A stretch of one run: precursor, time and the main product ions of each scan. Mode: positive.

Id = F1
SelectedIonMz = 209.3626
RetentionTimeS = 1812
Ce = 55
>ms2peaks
(52.536 666)
(54.151 581)
(60.162 642)
(73.120 772)
(75.758 779)
(108.342 999)
(119.364 765)
(119.425 795)

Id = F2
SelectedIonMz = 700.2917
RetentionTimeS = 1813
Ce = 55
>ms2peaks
(73.813 877)
(75.807 721)
(83.692 814)
(103.768 841)
(110.113 738)
(178.546 999)
(203.230 783)

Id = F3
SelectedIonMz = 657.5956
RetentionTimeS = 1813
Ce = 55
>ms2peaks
(136.943 814)
(232.156 999)
(258.052 846)
(310.225 961)
(382.797 917)

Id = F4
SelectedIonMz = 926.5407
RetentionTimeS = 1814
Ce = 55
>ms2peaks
(270.954 817)
(331.936 700)
(409.440 718)
(445.918 999)
(469.516 741)

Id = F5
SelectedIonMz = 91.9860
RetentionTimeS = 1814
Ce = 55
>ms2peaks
(70.717 999)
(78.704 879)

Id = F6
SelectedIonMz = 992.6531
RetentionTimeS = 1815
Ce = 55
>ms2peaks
(92.013 756)
(155.078 925)
(421.108 795)
(627.890 838)
(638.125 999)

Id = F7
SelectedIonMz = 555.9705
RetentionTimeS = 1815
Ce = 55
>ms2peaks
(63.020 715)
(132.161 999)
(134.022 759)
(190.215 978)

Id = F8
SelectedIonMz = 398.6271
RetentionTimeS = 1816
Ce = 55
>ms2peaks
(76.965 651)
(90.867 646)
(145.179 999)
(275.792 820)
(289.988 750)
(375.060 938)
(384.025 820)

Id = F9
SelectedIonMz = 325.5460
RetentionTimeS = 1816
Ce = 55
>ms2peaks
(55.536 665)
(68.960 701)
(95.371 917)
(107.823 999)
(129.214 996)
(207.644 968)

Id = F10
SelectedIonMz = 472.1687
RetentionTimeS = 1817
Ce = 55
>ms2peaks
(59.918 648)
(83.002 999)
(94.131 927)
(108.061 993)
(179.168 940)

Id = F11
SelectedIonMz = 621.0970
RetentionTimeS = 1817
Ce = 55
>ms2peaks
(51.315 880)
(87.692 996)
(95.948 841)
(111.152 905)
(128.500 918)
(161.790 822)
(199.701 887)
(429.518 999)

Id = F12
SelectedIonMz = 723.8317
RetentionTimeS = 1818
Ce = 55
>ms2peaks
(100.944 810)
(135.866 759)
(421.118 868)
(626.374 867)
(647.063 783)
(665.782 999)

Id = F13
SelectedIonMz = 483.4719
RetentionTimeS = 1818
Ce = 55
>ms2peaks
(83.909 790)
(210.215 999)
(240.279 926)
(348.789 979)

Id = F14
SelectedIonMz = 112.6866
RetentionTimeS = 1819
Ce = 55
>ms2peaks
(54.489 892)
(60.775 791)
(62.223 999)

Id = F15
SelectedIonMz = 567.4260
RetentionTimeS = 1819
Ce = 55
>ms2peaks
(51.161 614)
(59.177 764)
(74.626 759)
(88.409 758)
(142.246 999)
(158.939 817)
(209.961 808)
(326.174 812)

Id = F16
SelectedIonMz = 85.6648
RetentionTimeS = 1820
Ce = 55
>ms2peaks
(52.867 698)
(53.381 774)
(53.403 742)
(58.145 841)
(73.516 999)
(81.899 920)

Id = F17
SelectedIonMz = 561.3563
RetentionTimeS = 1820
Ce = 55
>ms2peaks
(59.012 803)
(124.116 955)
(128.828 920)
(146.919 846)
(179.015 999)
(272.814 840)
(376.978 880)

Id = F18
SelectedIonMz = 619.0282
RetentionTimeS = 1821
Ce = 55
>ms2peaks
(97.992 787)
(102.075 818)
(314.122 999)
(315.327 855)
(367.002 864)
(367.889 940)

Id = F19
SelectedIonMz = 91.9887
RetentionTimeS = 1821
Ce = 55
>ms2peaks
(53.872 977)
(55.519 884)
(56.572 871)
(59.609 889)
(61.845 999)

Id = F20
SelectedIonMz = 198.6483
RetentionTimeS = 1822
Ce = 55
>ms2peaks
(55.173 972)
(59.047 999)
(67.433 713)
(68.116 881)
(71.847 732)
(81.603 847)
(90.580 863)
(91.832 840)
(109.068 884)
(116.324 831)
(119.838 778)
(121.319 857)
(150.602 771)
(154.532 861)

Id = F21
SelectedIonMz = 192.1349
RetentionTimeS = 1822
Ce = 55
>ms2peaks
(51.499 749)
(51.503 769)
(58.254 757)
(65.749 776)
(72.406 709)
(89.018 999)
(122.521 812)
(164.868 823)

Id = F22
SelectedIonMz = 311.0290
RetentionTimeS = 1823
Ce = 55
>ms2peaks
(62.061 996)
(74.901 929)
(79.879 854)
(87.096 874)
(160.950 999)

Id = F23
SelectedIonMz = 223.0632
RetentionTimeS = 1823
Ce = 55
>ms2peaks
(83.102 895)
(87.117 999)
(168.095 958)
(217.220 928)

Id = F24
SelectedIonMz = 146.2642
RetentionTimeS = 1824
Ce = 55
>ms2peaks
(52.295 868)
(76.340 972)
(143.063 999)

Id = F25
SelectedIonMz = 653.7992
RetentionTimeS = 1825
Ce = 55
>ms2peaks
(64.092 759)
(73.099 843)
(357.398 999)
(595.465 985)

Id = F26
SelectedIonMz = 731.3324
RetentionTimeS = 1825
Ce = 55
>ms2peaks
(68.371 776)
(76.825 688)
(82.772 710)
(185.467 794)
(238.458 776)
(442.415 966)
(461.969 882)
(501.876 999)

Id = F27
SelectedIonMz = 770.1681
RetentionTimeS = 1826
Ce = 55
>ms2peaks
(71.903 872)
(77.885 792)
(79.996 788)
(156.166 915)
(186.166 960)
(189.841 940)
(566.019 991)
(731.370 975)
(737.221 999)

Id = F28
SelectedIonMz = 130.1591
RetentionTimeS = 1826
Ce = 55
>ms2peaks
(57.284 753)
(58.934 749)
(108.433 999)

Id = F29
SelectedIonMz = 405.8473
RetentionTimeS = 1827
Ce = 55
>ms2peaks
(61.936 753)
(62.947 810)
(74.090 801)
(206.842 951)
(246.181 999)

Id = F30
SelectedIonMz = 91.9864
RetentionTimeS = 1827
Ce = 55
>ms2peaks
(50.373 603)
(54.312 619)
(68.234 784)
(78.373 773)
(84.870 999)

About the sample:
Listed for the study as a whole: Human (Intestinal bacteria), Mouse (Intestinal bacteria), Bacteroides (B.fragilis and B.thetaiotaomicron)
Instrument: Thermo Q-Exactive HF
Preparation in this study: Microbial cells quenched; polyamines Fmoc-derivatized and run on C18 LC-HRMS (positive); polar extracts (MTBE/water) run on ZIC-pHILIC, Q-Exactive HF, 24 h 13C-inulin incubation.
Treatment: 13C-labelled inulin tracer
Method: Fmoc-derivatization-LC-HRMS
Time: 24 h
Material: microbial cells
Run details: sample source: mouse feces
Project: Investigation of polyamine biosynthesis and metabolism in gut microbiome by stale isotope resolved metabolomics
